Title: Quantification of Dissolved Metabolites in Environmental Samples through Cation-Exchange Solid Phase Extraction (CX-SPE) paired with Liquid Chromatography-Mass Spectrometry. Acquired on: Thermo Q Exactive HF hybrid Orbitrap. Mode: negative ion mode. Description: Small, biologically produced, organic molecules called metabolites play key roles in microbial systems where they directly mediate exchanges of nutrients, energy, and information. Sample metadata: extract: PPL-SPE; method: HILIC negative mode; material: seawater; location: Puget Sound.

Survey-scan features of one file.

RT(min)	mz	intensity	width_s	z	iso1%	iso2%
15.86	238.870	7.0e4	22	-	-	-
15.86	61.998	6.2e4	18	-	-	-
15.91	146.035	1.5e5	31	-	-	-
15.91	61.027	6.5e4	22	-	-	-
15.91	159.030	6.5e4	27	-	-	-
15.91	137.071	4.0e4	51	-	-	-
15.91	269.116	3.9e4	19	-	-	-
15.92	137.940	2.0e5	96	-	-	-
15.92	89.013	1.5e5	12	-	-	-
15.92	142.040	7.2e4	35	-	-	-
15.92	155.035	6.2e4	8	-	-	-
15.92	169.051	6.0e4	25	-	-	-
15.92	143.035	5.7e4	17	-	-	-
15.94	218.105	4.7e4	10	-	-	-
15.94	116.982	3.9e4	29	-	-	-
15.94	134.054	3.7e4	33	-	-	-
15.96	139.006	6.4e4	91	-	-	-
15.97	141.000	1.0e5	29	-	-	-
16.02	121.059	4.2e4	41	-	-	-
16.02	235.122	3.6e4	21	-	-	-
16.04	117.928	1.3e5	8	-	-	-
16.04	229.035	3.8e4	21	-	-	-
16.10	139.975	4.5e4	19	-	-	-
16.14	161.009	8.2e4	12	-	-	-
16.15	136.891	1.2e5	20	-	-	-
16.15	61.002	8.7e4	9	-	-	-
16.15	273.884	5.8e4	19	-	-	-
16.15	157.011	5.1e4	73	-	-	-
16.15	61.004	4.2e4	6	-	-	-
16.17	136.942	9.3e4	53	-	-	-
16.19	196.903	6.9e4	25	-	-	-
16.20	195.906	2.5e5	24	-	-	-
16.20	192.911	9.0e4	24	-	-	-
16.20	143.915	4.9e4	16	-	-	-
16.20	274.881	3.8e4	19	-	-	-
16.22	114.933	1.4e5	19	-	-	-
16.22	99.925	1.3e5	34	-	-	-
16.25	118.926	7.8e4	23	-	-	-
16.25	61.027	6.5e4	19	-	-	-
16.25	135.894	4.2e4	26	-	-	-
16.29	212.134	4.1e4	31	-	-	-
16.33	240.999	4.1e4	10	-	-	-
16.37	269.116	4.9e4	7	-	-	-
16.45	116.934	5.3e4	59	-	-	-
16.45	61.027	5.2e4	13	-	-	-
16.47	227.472	4.3e4	67	-	-	-
16.48	149.083	4.2e4	27	-	-	-
16.48	112.051	3.9e4	19	-	-	-
16.50	125.899	5.9e4	25	-	-	-
16.52	136.942	7.2e4	15	-	-	-
16.52	254.031	4.4e4	11	-	-	-
16.53	145.983	3.7e4	11	-	-	-
16.55	61.027	6.6e4	17	-	-	-
16.57	68.024	4.4e4	10	-	-	-
16.58	94.004	1.6e5	4	-	-	-
16.58	104.024	1.4e5	4	-	-	-
16.58	151.062	1.1e5	8	-	-	-
16.58	117.020	1.1e5	7	-	-	-
16.58	204.089	9.8e4	27	-	-	-
16.58	154.061	9.5e4	8	-	-	-
16.58	137.046	9.3e4	17	-	-	-
16.58	94.040	7.9e4	17	-	-	-
16.58	158.072	7.6e4	11	-	-	-
16.58	164.057	5.8e4	6	-	-	-
16.58	298.914	5.6e4	97	-	-	-
16.58	227.105	5.2e4	23	-	-	-
16.58	137.054	5.0e4	19	-	-	-
16.58	187.073	5.0e4	19	-	-	-
16.58	127.014	4.8e4	20	-	-	-
16.58	146.046	4.7e4	10	-	-	-
16.58	244.084	4.7e4	25	-	-	-
16.58	267.100	4.6e4	30	-	-	-
16.58	119.035	4.6e4	9	-	-	-
16.58	148.112	4.4e4	29	-	-	-
16.58	192.089	4.3e4	8	-	-	-
16.58	234.100	4.3e4	39	-	-	-
16.58	134.054	4.0e4	23	-	-	-
16.58	206.068	3.9e4	36	-	-	-
16.60	141.000	1.1e5	65	-	-	-
16.60	211.912	6.0e4	5	-	-	-
16.60	96.987	3.6e4	23	-	-	-
16.62	61.017	1.8e5	7	-	-	-
16.62	137.071	4.1e4	16	-	-	-
16.62	257.116	3.8e4	70	-	-	-
16.71	227.476	3.8e4	11	-	-	-
16.75	212.019	4.9e4	12	-	-	-
16.75	197.958	3.9e4	50	-	-	-
16.76	61.017	2.4e5	6	-	-	-
16.78	61.027	6.0e4	17	-	-	-
16.81	94.004	1.0e5	18	-	-	-
16.81	117.020	8.7e4	16	-	-	-
16.81	143.035	7.4e4	16	-	-	-
16.81	141.066	5.0e4	12	-	-	-
16.81	269.116	4.5e4	23	-	-	-
16.81	118.004	3.9e4	4	-	-	-
16.81	126.019	3.9e4	17	-	-	-
16.81	119.043	3.9e4	79	-	-	-
16.81	136.014	3.6e4	28	-	-	-
16.83	123.067	3.6e4	24	-	-	-
16.85	215.020	5.2e4	11	-	-	-
16.85	227.474	4.2e4	43	-	-	-
16.88	114.019	1.5e5	170	-	-	-
16.88	115.014	6.9e4	11	-	-	-
16.88	164.057	4.7e4	17	-	-	-
16.88	239.140	4.4e4	147	-	-	-
16.88	138.987	3.7e4	129	-	-	-
16.93	188.083	3.8e4	33	-	-	-
16.94	136.942	5.8e4	10	-	-	-
16.98	61.007	4.1e4	26	-	-	-
16.99	426.860	4.0e4	31	-	-	-
17.03	212.017	4.1e4	15	-	-	-
17.06	136.942	6.4e4	17	-	-	-
17.09	258.922	5.7e4	133	-	-	-
17.11	125.899	5.5e4	75	-	-	-
17.14	212.134	4.5e4	15	-	-	-
17.16	198.954	9.2e4	204	-	-	-
17.16	61.027	6.2e4	19	-	-	-
17.16	257.116	5.0e4	16	-	-	-
17.16	119.035	4.4e4	47	-	-	-
17.16	230.068	4.3e4	63	-	-	-
17.18	157.011	5.8e4	11	-	-	-
17.18	158.016	3.7e4	74	-	-	-
17.19	320.896	7.0e4	96	-	-	-
17.19	61.003	4.3e4	11	-	-	-
17.21	61.017	1.4e5	9	-	-	-
17.23	61.017	1.7e5	14	-	-	-
17.23	211.912	5.0e4	10	-	-	-
17.23	181.073	3.7e4	46	-	-	-
17.24	212.132	5.5e4	116	-	-	-
17.29	212.018	5.4e4	23	-	-	-
17.34	117.928	8.5e4	31	-	-	-
17.34	141.000	8.5e4	27	-	-	-
17.36	147.030	7.8e4	20	-	-	-
17.36	251.105	4.1e4	70	-	-	-
17.36	144.019	3.8e4	40	-	-	-
17.37	209.009	1.6e5	12	-	-	-
17.37	211.280	4.7e4	94	-	-	-
17.39	61.008	3.7e4	16	-	-	-
17.44	61.996	2.6e5	55	-	-	-
17.44	61.017	1.6e5	7	-	-	-
17.44	217.084	4.0e4	9	-	-	-
17.46	157.011	5.7e4	32	-	-	-
17.49	61.010	4.0e4	5	-	-	-
17.50	136.942	5.0e4	15	-	-	-
17.54	61.027	6.3e4	18	-	-	-
17.62	426.861	4.2e4	8	-	-	-
17.72	61.027	6.0e4	13	-	-	-
17.79	114.935	9.0e4	128	-	-	-
17.79	92.013	4.0e4	30	-	-	-
17.80	220.936	4.8e4	24	-	-	-
17.82	136.942	3.9e4	12	-	-	-
17.84	360.889	4.4e4	41	-	-	-
17.85	260.929	3.9e4	56	-	-	-
17.87	61.036	4.4e4	10	-	-	-
17.87	180.926	3.6e4	34	-	-	-
17.89	141.000	9.3e4	8	-	-	-
17.89	61.003	6.7e4	4	-	-	-
17.92	61.027	7.0e4	37	-	-	-
17.92	66.017	4.7e4	15	-	-	-
17.92	187.074	4.0e4	14	-	-	-
17.92	259.095	3.9e4	16	-	-	-
17.92	96.019	3.9e4	6	-	-	-
17.93	217.084	3.8e4	11	-	-	-
17.95	61.010	4.6e4	17	-	-	-
17.95	134.864	4.1e4	21	-	-	-
18.00	178.073	4.5e4	33	-	-	-
18.02	110.939	7.3e4	29	-	-	-
18.02	206.068	4.1e4	45	-	-	-
18.05	110.024	1.0e5	73	-	-	-
18.08	131.043	4.4e4	130	-	-	-
18.10	119.061	1.1e5	88	-	-	-
18.10	136.940	4.4e4	15	-	-	-
18.10	146.046	4.3e4	37	-	-	-
18.12	61.017	1.8e5	30	-	-	-
18.12	339.201	4.3e4	34	-	-	-
18.15	114.935	8.4e4	15	-	-	-
18.15	136.942	4.6e4	18	-	-	-
18.17	125.899	5.6e4	26	-	-	-
18.17	61.009	4.0e4	20	-	-	-
18.18	227.105	4.3e4	19	-	-	-
18.20	93.045	5.3e4	35	-	-	-
18.20	231.089	3.9e4	23	-	-	-
18.28	61.027	5.8e4	25	-	-	-
18.28	206.047	5.7e4	18	-	-	-
18.28	346.873	3.6e4	40	-	-	-
18.31	93.028	4.1e4	8	-	-	-
18.33	227.472	3.8e4	29	-	-	-
18.40	61.017	2.3e5	5	-	-	-
18.43	61.998	6.6e4	18	-	-	-
18.46	114.935	9.8e4	8	-	-	-
18.48	212.017	5.1e4	81	-	-	-
18.48	436.835	4.6e4	17	-	-	-
18.50	164.057	3.8e4	40	-	-	-
18.59	125.035	2.4e5	49	-	-	-
18.59	135.019	7.4e4	81	-	-	-
18.59	61.003	6.8e4	37	-	-	-
18.59	212.132	5.3e4	18	-	-	-
18.59	258.100	4.4e4	40	-	-	-
18.59	93.018	4.4e4	38	-	-	-
18.61	187.081	4.3e4	14	-	-	-
